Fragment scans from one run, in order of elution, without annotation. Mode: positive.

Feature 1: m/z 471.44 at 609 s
- BIG PEAKS (20-100%): 57.071, 71.086, 95.086, 81.070, 64.050, 85.102, 109.101, 83.086, 97.102, 67.055, 69.070, 111.117
- MID-SIZE PEAKS (5-20%): 123.117, 64.054

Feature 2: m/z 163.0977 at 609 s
- BIG PEAKS (20-100%): 163.098, 122.071, 54.035, 81.045, 136.087, 113.964
- MID-SIZE PEAKS (5-20%): 95.061, 121.064, 121.076, 123.080, 72.938, 97.076, 146.071
- SMALL PEAKS (0-5%): 131.974

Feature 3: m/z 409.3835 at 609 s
- BIG PEAKS (20-100%): 95.086, 137.132, 81.070, 109.101, 121.101, 123.117, 69.070, 135.117, 107.086, 57.071, 149.132
- MID-SIZE PEAKS (5-20%): 83.086, 133.101, 97.101

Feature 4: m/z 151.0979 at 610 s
- BIG PEAKS (20-100%): 151.098, 111.079, 110.072
- MID-SIZE PEAKS (5-20%): 124.087, 109.076, 134.071, 69.045, 68.050, 67.030, 83.061, 84.056
- SMALL PEAKS (0-5%): 122.072, 82.066, 95.061

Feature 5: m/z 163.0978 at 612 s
- BIG PEAKS (20-100%): 163.098, 122.071, 54.035, 81.045, 136.087, 113.964
- MID-SIZE PEAKS (5-20%): 95.061, 121.064, 121.076, 72.938, 123.080, 97.076, 146.071, 131.974

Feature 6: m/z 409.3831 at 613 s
- BIG PEAKS (20-100%): 95.086, 137.132, 81.070, 109.101, 123.117, 135.117, 121.101, 149.132, 107.086
- MID-SIZE PEAKS (5-20%): 69.071, 163.148, 161.132, 83.086, 147.117

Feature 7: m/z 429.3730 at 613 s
- BIG PEAKS (20-100%): 165.091
- MID-SIZE PEAKS (5-20%): 57.071, 163.112, 71.086, 191.107, 205.122, 177.091, 164.083, 95.086, 149.096, 81.070, 85.102, 109.101, 311.294

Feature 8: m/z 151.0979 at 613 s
- BIG PEAKS (20-100%): 151.098, 111.079, 110.072
- MID-SIZE PEAKS (5-20%): 124.087, 109.076, 134.071, 67.030, 69.045, 83.061, 68.050, 84.056, 82.066
- SMALL PEAKS (0-5%): 68.033, 122.071

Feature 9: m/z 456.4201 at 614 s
- BIG PEAKS (20-100%): 456.420, 81.070
- MID-SIZE PEAKS (5-20%): 60.045, 95.086, 93.070
- SMALL PEAKS (0-5%): 70.066, 71.086, 85.102, 107.086, 147.117, 109.101, 57.071, 83.086, 135.117

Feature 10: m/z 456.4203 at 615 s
- BIG PEAKS (20-100%): 456.420, 81.070, 60.045
- MID-SIZE PEAKS (5-20%): 95.086, 93.070, 70.066, 107.086, 71.086, 57.071, 69.071
- SMALL PEAKS (0-5%): 85.102, 147.117, 109.102, 121.101

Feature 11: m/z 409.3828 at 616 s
- BIG PEAKS (20-100%): 95.086, 137.132, 81.070, 109.101, 123.117, 121.101, 149.132, 135.117, 69.070, 107.086, 83.086
- MID-SIZE PEAKS (5-20%): 147.117, 163.148, 133.101

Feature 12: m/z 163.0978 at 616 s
- BIG PEAKS (20-100%): 163.098, 122.071, 54.035, 81.045, 136.087
- MID-SIZE PEAKS (5-20%): 113.964, 95.061, 123.080, 121.064, 146.071, 107.086, 97.076, 121.076, 140.082

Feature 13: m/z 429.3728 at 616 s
- BIG PEAKS (20-100%): 165.091, 95.086, 71.086, 81.070, 57.071
- MID-SIZE PEAKS (5-20%): 163.112, 69.071, 175.112, 109.101, 85.102, 429.372, 177.091, 164.083, 205.122

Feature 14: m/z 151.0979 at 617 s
- BIG PEAKS (20-100%): 151.098, 111.080, 110.072
- MID-SIZE PEAKS (5-20%): 124.087, 109.077, 134.071, 69.045, 83.061, 68.050, 67.030, 84.056
- SMALL PEAKS (0-5%): 82.066, 95.061, 135.092

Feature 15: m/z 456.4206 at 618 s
- BIG PEAKS (20-100%): 456.419, 81.070
- MID-SIZE PEAKS (5-20%): 60.045, 70.066, 95.086
- SMALL PEAKS (0-5%): 93.070, 109.101, 438.411, 147.117, 135.117, 107.086, 69.070, 71.086, 57.071

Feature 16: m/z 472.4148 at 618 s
- BIG PEAKS (20-100%): 454.404, 472.414, 455.408, 58.029, 81.070
- MID-SIZE PEAKS (5-20%): 159.117, 95.086, 71.086, 161.132, 147.117, 395.367, 109.101, 69.070, 437.377

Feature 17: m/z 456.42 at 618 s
- BIG PEAKS (20-100%): 456.420, 81.070
- MID-SIZE PEAKS (5-20%): 60.045, 70.066, 95.086, 93.070, 107.086, 71.086, 109.102, 57.071
- SMALL PEAKS (0-5%): 147.117, 69.070, 161.132, 97.102

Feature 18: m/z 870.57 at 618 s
- BIG PEAKS (20-100%): 533.255, 593.276, 592.268
- MID-SIZE PEAKS (5-20%): 459.217, 519.238, 460.224
- SMALL PEAKS (0-5%): 531.240, 532.246, 492.252, 461.233, 577.245, 591.259, 560.241, 565.282

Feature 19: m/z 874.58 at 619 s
- BIG PEAKS (20-100%): 534.257, 535.261, 594.277, 595.281, 593.272, 533.254, 536.264
- MID-SIZE PEAKS (5-20%): 461.225, 460.221, 596.284, 462.232, 521.246, 459.216, 592.269

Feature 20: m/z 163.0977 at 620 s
- BIG PEAKS (20-100%): 163.098, 122.071, 54.035, 81.045, 136.087, 113.964
- MID-SIZE PEAKS (5-20%): 95.061, 123.079, 121.064, 121.076, 72.938
- SMALL PEAKS (0-5%): 140.082, 97.076, 146.071

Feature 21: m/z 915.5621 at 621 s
- BIG PEAKS (20-100%): 549.250, 577.244, 609.270, 531.239, 591.260, 608.261, 637.265, 550.253
- MID-SIZE PEAKS (5-20%): 475.212, 610.273, 548.242, 532.244, 535.233, 476.218

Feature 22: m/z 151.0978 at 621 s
- BIG PEAKS (20-100%): 151.098, 111.079, 110.072
- MID-SIZE PEAKS (5-20%): 124.087, 109.077, 134.071, 67.030, 69.045, 68.050, 83.061, 84.056, 97.077
- SMALL PEAKS (0-5%): 68.033, 82.066

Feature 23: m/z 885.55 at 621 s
- BIG PEAKS (20-100%): 547.234, 549.250, 607.255, 608.263, 548.239
- MID-SIZE PEAKS (5-20%): 519.243, 475.205, 535.233, 546.225, 63.952, 575.228, 501.234, 503.242, 533.213

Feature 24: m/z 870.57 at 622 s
- BIG PEAKS (20-100%): 533.255, 593.276, 592.268
- MID-SIZE PEAKS (5-20%): 459.218, 519.239, 460.225, 531.240
- SMALL PEAKS (0-5%): 532.246, 492.252, 461.233, 591.260, 577.245, 520.244, 505.219

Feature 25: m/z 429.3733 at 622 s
- BIG PEAKS (20-100%): 165.091
- MID-SIZE PEAKS (5-20%): 57.071, 71.086, 163.112, 415.151, 191.107, 177.091, 205.123, 95.086, 164.083, 149.096, 311.295, 109.102, 81.071

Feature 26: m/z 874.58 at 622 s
- BIG PEAKS (20-100%): 534.258, 535.261, 594.277, 595.281, 593.273, 533.254
- MID-SIZE PEAKS (5-20%): 536.263, 460.221, 461.226, 596.284, 462.231, 459.218, 592.268, 520.242

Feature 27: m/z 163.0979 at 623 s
- BIG PEAKS (20-100%): 163.098, 122.072, 54.035, 81.045, 136.087, 113.964
- MID-SIZE PEAKS (5-20%): 95.061, 121.064, 121.076, 72.938, 123.079, 80.037, 97.076
- SMALL PEAKS (0-5%): 131.974

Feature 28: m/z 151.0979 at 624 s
- BIG PEAKS (20-100%): 151.098, 111.079, 110.072
- MID-SIZE PEAKS (5-20%): 124.087, 109.077, 69.045, 68.050, 134.071, 83.061, 67.030, 84.056, 110.084, 82.066, 122.072

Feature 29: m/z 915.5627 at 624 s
- BIG PEAKS (20-100%): 549.250, 577.245, 609.271, 531.240, 591.260, 637.265, 608.263, 550.254
- MID-SIZE PEAKS (5-20%): 578.248, 535.234, 475.212, 610.274, 548.240, 533.257

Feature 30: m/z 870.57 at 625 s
- BIG PEAKS (20-100%): 533.255, 593.276, 592.268
- MID-SIZE PEAKS (5-20%): 459.218, 519.239, 460.224, 531.240
- SMALL PEAKS (0-5%): 532.246, 492.252, 461.232, 577.244, 591.260, 505.219, 560.241

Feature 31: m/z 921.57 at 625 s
- BIG PEAKS (20-100%): 492.248, 564.268, 491.243, 520.285, 504.250, 536.265, 563.266, 478.276, 476.213, 493.252, 535.277, 550.252, 477.264, 519.230

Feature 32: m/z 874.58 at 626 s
- BIG PEAKS (20-100%): 534.258, 535.261, 594.278, 595.282, 593.273, 533.255, 536.265
- MID-SIZE PEAKS (5-20%): 461.227, 596.285, 460.221, 462.232, 592.268, 520.242, 459.218

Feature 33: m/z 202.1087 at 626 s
- BIG PEAKS (20-100%): 161.082
- MID-SIZE PEAKS (5-20%): 120.056, 202.109, 162.088, 93.045, 79.030, 179.093, 64.088, 134.071
- SMALL PEAKS (0-5%): 121.064, 119.061, 102.092, 175.098, 68.050

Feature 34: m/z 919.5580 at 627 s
- BIG PEAKS (20-100%): 491.244, 563.266, 519.280, 477.272, 518.230, 503.246, 535.264, 475.211, 531.238, 504.252, 549.249, 492.250
- MID-SIZE PEAKS (5-20%): 505.263, 506.270

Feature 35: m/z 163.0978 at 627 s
- BIG PEAKS (20-100%): 163.098, 122.071, 54.035, 81.045, 136.087, 113.964
- MID-SIZE PEAKS (5-20%): 95.061, 121.064, 72.938, 121.076, 123.079
- SMALL PEAKS (0-5%): 80.037, 146.071, 97.076

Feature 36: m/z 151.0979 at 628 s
- BIG PEAKS (20-100%): 151.098, 111.079, 110.072
- MID-SIZE PEAKS (5-20%): 124.087, 109.076, 134.071, 69.045, 68.050, 67.030, 83.061, 84.056
- SMALL PEAKS (0-5%): 68.033, 97.076, 82.066

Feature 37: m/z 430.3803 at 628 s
- BIG PEAKS (20-100%): 165.091, 164.083
- MID-SIZE PEAKS (5-20%): 166.094, 167.070, 205.122, 151.075, 57.071
- SMALL PEAKS (0-5%): 430.379, 71.086, 64.097, 69.070, 206.125, 95.086, 165.055

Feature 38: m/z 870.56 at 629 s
- BIG PEAKS (20-100%): 533.255, 593.276, 592.268
- MID-SIZE PEAKS (5-20%): 459.217, 519.238, 460.224, 531.239
- SMALL PEAKS (0-5%): 532.246, 591.260, 492.252, 461.232, 577.244, 560.240, 505.217

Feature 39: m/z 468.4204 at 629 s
- BIG PEAKS (20-100%): 81.070, 69.071, 95.086, 84.081, 109.101, 107.086, 93.070, 468.422, 152.144, 67.055, 121.102, 135.117
- MID-SIZE PEAKS (5-20%): 123.117, 96.081

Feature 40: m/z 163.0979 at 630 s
- BIG PEAKS (20-100%): 163.098, 122.072, 54.035, 81.045, 136.087, 113.964
- MID-SIZE PEAKS (5-20%): 95.061, 121.064, 121.076, 64.033, 72.938
- SMALL PEAKS (0-5%): 123.079, 97.077, 131.975

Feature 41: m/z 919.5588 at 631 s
- BIG PEAKS (20-100%): 518.231, 491.244, 563.266, 503.246, 535.263, 475.212, 519.273, 420.231, 651.282, 504.253, 477.264, 531.240, 452.221, 549.250

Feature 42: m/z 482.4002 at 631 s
- BIG PEAKS (20-100%): 81.070, 69.071, 95.086, 107.086, 482.400, 93.070, 121.102, 109.101
- MID-SIZE PEAKS (5-20%): 138.091, 124.076, 135.117, 67.055, 94.066, 79.055

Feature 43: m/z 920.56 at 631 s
- BIG PEAKS (20-100%): 518.231, 491.244, 563.266, 503.246, 475.211, 492.249, 535.263, 519.232, 564.270, 504.251, 476.210, 477.263, 420.232, 536.232

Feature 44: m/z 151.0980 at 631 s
- BIG PEAKS (20-100%): 151.098, 111.080, 110.072
- MID-SIZE PEAKS (5-20%): 124.087, 109.077, 134.071, 67.030, 69.045, 68.050, 83.061, 84.056
- SMALL PEAKS (0-5%): 135.092, 82.066, 68.033

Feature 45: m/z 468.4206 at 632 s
- BIG PEAKS (20-100%): 81.070, 84.081, 69.071, 95.086, 203.070, 109.102, 107.086, 93.070, 67.055, 121.102
- MID-SIZE PEAKS (5-20%): 468.423, 135.117, 152.144, 83.086

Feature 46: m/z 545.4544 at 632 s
- BIG PEAKS (20-100%): 165.152, 374.920, 81.071, 109.102, 121.102, 242.789

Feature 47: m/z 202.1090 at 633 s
- BIG PEAKS (20-100%): 161.082
- MID-SIZE PEAKS (5-20%): 120.056, 202.109
- SMALL PEAKS (0-5%): 162.087, 79.030, 134.072, 93.045, 179.093, 121.064, 119.061, 102.092, 95.061, 68.050, 175.098

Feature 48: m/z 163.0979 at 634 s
- BIG PEAKS (20-100%): 163.098, 122.072, 54.035, 81.045, 136.087, 113.964
- MID-SIZE PEAKS (5-20%): 95.061, 121.064, 123.080, 121.076, 97.076, 72.938
- SMALL PEAKS (0-5%): 80.037, 140.082

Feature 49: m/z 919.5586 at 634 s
- BIG PEAKS (20-100%): 518.231, 503.245, 531.239, 491.244, 563.265, 475.211, 535.237, 535.261, 519.272, 504.252, 559.234, 477.263, 591.260, 420.231

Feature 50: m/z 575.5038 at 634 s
- BIG PEAKS (20-100%): 95.086, 81.070, 57.071, 67.055, 71.086, 109.101, 85.102, 83.086, 69.070
- MID-SIZE PEAKS (5-20%): 55.055, 93.070, 79.055, 123.117, 97.101

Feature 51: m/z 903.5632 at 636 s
- BIG PEAKS (20-100%): 460.225, 825.531, 492.253, 519.239, 461.231, 459.217, 826.534, 505.221, 520.245, 473.234, 533.256, 515.244, 531.239, 635.286

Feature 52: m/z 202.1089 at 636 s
- BIG PEAKS (20-100%): 161.082
- MID-SIZE PEAKS (5-20%): 202.109, 120.056, 162.088, 93.045, 121.064, 79.030
- SMALL PEAKS (0-5%): 134.071, 179.093, 64.091, 175.098, 119.061, 95.061, 102.092

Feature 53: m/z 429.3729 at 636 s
- BIG PEAKS (20-100%): 165.091
- MID-SIZE PEAKS (5-20%): 164.083, 57.071, 71.086, 163.112, 205.122, 191.107, 311.294, 149.096, 95.086, 177.091, 85.101, 81.071, 109.101

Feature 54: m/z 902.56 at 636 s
- BIG PEAKS (20-100%): 460.225, 825.531, 492.252, 519.239, 459.217, 505.221, 473.234, 533.255, 591.260, 515.244, 635.286, 531.239, 547.275, 503.244

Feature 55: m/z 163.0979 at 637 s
- BIG PEAKS (20-100%): 163.098, 122.072, 54.035, 81.045, 136.087, 113.964
- MID-SIZE PEAKS (5-20%): 95.061, 121.064, 121.076, 123.079, 131.974, 72.938
- SMALL PEAKS (0-5%): 97.076, 140.082

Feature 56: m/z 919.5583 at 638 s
- BIG PEAKS (20-100%): 531.239, 559.234, 591.260, 515.244, 503.244, 532.242, 485.234
- MID-SIZE PEAKS (5-20%): 476.260, 513.229, 504.251, 560.237, 659.285, 592.265, 541.223

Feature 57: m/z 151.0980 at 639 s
- BIG PEAKS (20-100%): 151.098, 111.079, 110.072
- MID-SIZE PEAKS (5-20%): 124.087, 109.076, 134.071, 68.050, 69.045, 67.030, 83.061, 84.056
- SMALL PEAKS (0-5%): 135.092, 68.033, 82.066

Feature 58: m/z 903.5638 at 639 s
- BIG PEAKS (20-100%): 460.225, 492.252, 519.238, 825.531, 461.231, 505.220, 459.217, 520.244, 547.272, 635.287, 533.254
- MID-SIZE PEAKS (5-20%): 531.239, 473.234, 593.276

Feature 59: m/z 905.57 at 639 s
- BIG PEAKS (20-100%): 461.229, 460.223, 520.242, 493.255, 826.534, 492.252, 519.237, 462.233, 521.247, 827.535, 506.224, 534.260, 548.275, 505.221

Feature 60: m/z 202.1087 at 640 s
- BIG PEAKS (20-100%): 161.082
- MID-SIZE PEAKS (5-20%): 120.056, 202.109, 93.045, 162.088
- SMALL PEAKS (0-5%): 79.030, 134.071, 179.092, 121.064, 119.061, 175.097, 102.092, 95.061, 68.050

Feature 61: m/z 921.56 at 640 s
- BIG PEAKS (20-100%): 532.242, 531.239, 560.237, 592.263, 504.248, 533.245, 516.247, 559.234, 486.239, 477.263, 515.242, 505.253, 591.259
- MID-SIZE PEAKS (5-20%): 503.243

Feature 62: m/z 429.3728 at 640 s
- BIG PEAKS (20-100%): 165.091
- MID-SIZE PEAKS (5-20%): 311.294, 57.071, 163.112, 71.086, 177.091, 205.122, 191.106, 95.086, 164.083, 149.096, 85.102, 69.070, 81.070

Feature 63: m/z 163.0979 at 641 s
- BIG PEAKS (20-100%): 163.098, 122.071, 54.035, 81.045, 136.087
- MID-SIZE PEAKS (5-20%): 113.964, 95.061, 121.064, 121.076, 123.080, 140.082
- SMALL PEAKS (0-5%): 82.053, 97.076, 72.938

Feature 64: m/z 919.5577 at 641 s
- BIG PEAKS (20-100%): 531.239, 503.244, 591.260, 559.234, 515.244, 504.250, 476.260, 485.234, 532.242
- MID-SIZE PEAKS (5-20%): 513.228, 592.264, 560.236, 545.255, 659.287

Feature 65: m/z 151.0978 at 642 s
- BIG PEAKS (20-100%): 151.098, 111.079, 110.072
- MID-SIZE PEAKS (5-20%): 124.087, 109.076, 134.071, 67.030, 69.045, 68.050, 83.061, 84.056, 68.033
- SMALL PEAKS (0-5%): 82.066, 97.076

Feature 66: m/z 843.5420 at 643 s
- BIG PEAKS (20-100%): 503.244, 565.245, 521.254, 504.247
- MID-SIZE PEAKS (5-20%): 491.206, 566.248, 537.251, 522.257
- SMALL PEAKS (0-5%): 477.267, 492.213, 493.263, 69.070, 475.249, 501.228

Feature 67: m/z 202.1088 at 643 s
- BIG PEAKS (20-100%): 161.082
- MID-SIZE PEAKS (5-20%): 202.109, 120.056, 179.092, 93.045
- SMALL PEAKS (0-5%): 162.089, 79.030, 134.071, 121.064, 102.092, 175.098, 119.061, 95.061, 145.101

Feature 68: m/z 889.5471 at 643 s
- BIG PEAKS (20-100%): 533.218, 561.213
- MID-SIZE PEAKS (5-20%): 534.217, 593.238, 517.223, 505.223, 487.212, 551.229, 611.250
- SMALL PEAKS (0-5%): 562.218, 515.205, 523.237, 543.202, 594.271

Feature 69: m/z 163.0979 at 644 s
- BIG PEAKS (20-100%): 163.098, 122.072, 54.035, 81.045, 136.087, 113.964
- MID-SIZE PEAKS (5-20%): 95.061, 121.064, 121.076, 123.079, 72.938
- SMALL PEAKS (0-5%): 112.967, 146.071, 131.974

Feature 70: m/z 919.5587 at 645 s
- BIG PEAKS (20-100%): 531.239, 503.244, 591.260, 559.234, 476.259, 504.250, 515.244, 532.242, 485.233
- MID-SIZE PEAKS (5-20%): 513.228, 592.263, 545.256, 541.223, 560.237

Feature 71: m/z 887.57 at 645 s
- BIG PEAKS (20-100%): 593.276, 533.255, 592.267, 594.279, 534.259
- MID-SIZE PEAKS (5-20%): 459.218, 531.238, 549.251, 827.548, 887.560, 515.244, 473.234, 519.239, 503.245

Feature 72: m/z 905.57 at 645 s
- BIG PEAKS (20-100%): 576.268, 474.237, 516.247, 473.233, 826.534, 515.244, 460.221, 575.265, 488.254, 504.248, 577.272, 827.537, 459.217, 548.276

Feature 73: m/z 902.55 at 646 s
- BIG PEAKS (20-100%): 575.265, 473.233, 515.244, 459.217, 487.250, 503.244, 547.272, 825.529, 601.280
- MID-SIZE PEAKS (5-20%): 661.301, 531.237, 460.224, 519.237, 492.252

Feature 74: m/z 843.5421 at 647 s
- BIG PEAKS (20-100%): 503.244, 565.244, 521.255
- MID-SIZE PEAKS (5-20%): 504.248, 491.205, 566.247, 537.250, 492.213, 522.258, 477.265
- SMALL PEAKS (0-5%): 493.265, 69.071, 501.229, 420.229

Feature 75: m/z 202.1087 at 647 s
- BIG PEAKS (20-100%): 161.082, 202.109
- MID-SIZE PEAKS (5-20%): 120.056, 93.045, 162.089, 134.071, 79.030, 179.093, 121.064
- SMALL PEAKS (0-5%): 175.098, 102.092, 119.061, 95.061, 68.050

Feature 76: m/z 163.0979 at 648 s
- BIG PEAKS (20-100%): 163.098, 122.071, 54.035, 81.045, 136.087, 113.964
- MID-SIZE PEAKS (5-20%): 95.061, 121.064, 121.076, 72.938, 123.080
- SMALL PEAKS (0-5%): 146.071, 140.082, 97.076

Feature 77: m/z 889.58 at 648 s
- BIG PEAKS (20-100%): 828.550, 594.279, 534.259, 829.553, 889.571, 593.275, 460.221, 533.259, 576.269, 474.237, 461.229, 595.283, 535.262, 459.218

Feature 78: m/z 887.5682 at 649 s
- BIG PEAKS (20-100%): 827.547, 887.568, 593.276, 533.255, 459.217, 575.266, 473.234, 828.550, 515.245, 809.538
- MID-SIZE PEAKS (5-20%): 547.271, 487.251, 460.224, 517.260

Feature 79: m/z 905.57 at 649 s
- BIG PEAKS (20-100%): 576.269, 474.237, 516.248, 473.233, 575.266, 460.221, 515.244, 488.253, 577.271, 548.275, 517.252, 459.216, 487.250, 475.241

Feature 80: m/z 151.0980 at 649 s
- BIG PEAKS (20-100%): 151.098, 111.079, 110.072
- MID-SIZE PEAKS (5-20%): 124.087, 109.077, 134.071, 68.050, 69.045, 83.061, 67.030, 84.056, 82.066
- SMALL PEAKS (0-5%): 122.072, 95.061

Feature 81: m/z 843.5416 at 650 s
- BIG PEAKS (20-100%): 503.244, 565.244, 521.254
- MID-SIZE PEAKS (5-20%): 504.247, 491.206, 522.257, 566.247, 537.250, 477.266, 492.213
- SMALL PEAKS (0-5%): 493.264, 501.230, 69.070, 502.235

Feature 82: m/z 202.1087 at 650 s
- BIG PEAKS (20-100%): 161.082
- MID-SIZE PEAKS (5-20%): 202.108, 120.056, 93.045, 162.088, 179.093
- SMALL PEAKS (0-5%): 134.071, 79.030, 121.064, 175.097, 119.060, 102.091, 95.061, 68.050

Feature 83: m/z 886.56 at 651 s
- BIG PEAKS (20-100%): 827.547, 593.276, 533.255, 459.218, 575.265, 473.234, 809.537, 515.244
- MID-SIZE PEAKS (5-20%): 487.251, 592.268, 519.239, 547.273, 517.261, 461.233

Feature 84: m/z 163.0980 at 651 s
- BIG PEAKS (20-100%): 163.098, 122.072, 54.035, 81.045, 136.087, 113.964
- MID-SIZE PEAKS (5-20%): 95.061, 121.064, 121.076, 123.081, 80.037, 97.077, 146.071, 72.938

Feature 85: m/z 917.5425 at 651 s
- BIG PEAKS (20-100%): 517.223, 552.236, 551.229, 535.234, 561.213, 579.224, 518.227
- MID-SIZE PEAKS (5-20%): 553.240, 621.235, 479.204, 507.242, 562.216, 593.240, 524.241

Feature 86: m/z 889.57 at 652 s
- BIG PEAKS (20-100%): 828.550, 594.279, 534.258, 593.275, 829.553, 889.571, 533.255, 460.221, 576.268, 474.237, 810.541, 595.282, 535.261, 459.217

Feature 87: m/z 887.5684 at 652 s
- BIG PEAKS (20-100%): 593.276, 827.546, 533.255, 887.567, 459.217, 575.265, 828.550, 473.234, 809.535, 592.268, 594.279, 534.260
- MID-SIZE PEAKS (5-20%): 515.245, 487.250

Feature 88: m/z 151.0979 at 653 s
- BIG PEAKS (20-100%): 151.098, 111.079, 110.072
- MID-SIZE PEAKS (5-20%): 124.087, 109.076, 69.045, 134.071, 67.030, 68.050, 84.056, 83.061
- SMALL PEAKS (0-5%): 82.066, 122.071, 68.033

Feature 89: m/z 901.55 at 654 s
- BIG PEAKS (20-100%): 545.218, 573.214, 517.224, 529.224, 499.213, 546.222
- MID-SIZE PEAKS (5-20%): 605.240, 518.228, 555.203, 563.228, 69.071, 574.216, 527.208, 535.235

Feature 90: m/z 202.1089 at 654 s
- BIG PEAKS (20-100%): 161.082
- MID-SIZE PEAKS (5-20%): 120.056, 202.109, 179.093, 93.045, 79.030, 134.072, 162.089
- SMALL PEAKS (0-5%): 121.063, 175.098, 119.061, 102.092, 95.061, 68.050

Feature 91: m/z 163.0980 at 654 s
- BIG PEAKS (20-100%): 163.098, 122.072, 54.035, 81.045, 136.087
- MID-SIZE PEAKS (5-20%): 113.964, 95.061, 121.064, 121.076, 97.076, 80.037, 123.079
- SMALL PEAKS (0-5%): 140.082, 112.967

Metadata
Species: Euphorbiaceae
Mass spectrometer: Q-Exactive Plus
Preparation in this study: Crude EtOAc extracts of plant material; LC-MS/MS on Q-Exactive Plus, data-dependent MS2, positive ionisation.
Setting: New Caledonia
Method: Q-Exactive Plus, ddMS2, positive mode
Material: plant crude extract
Extract: ethyl acetate
Data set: New Caledonian Euphorbiaceae part2
Accession: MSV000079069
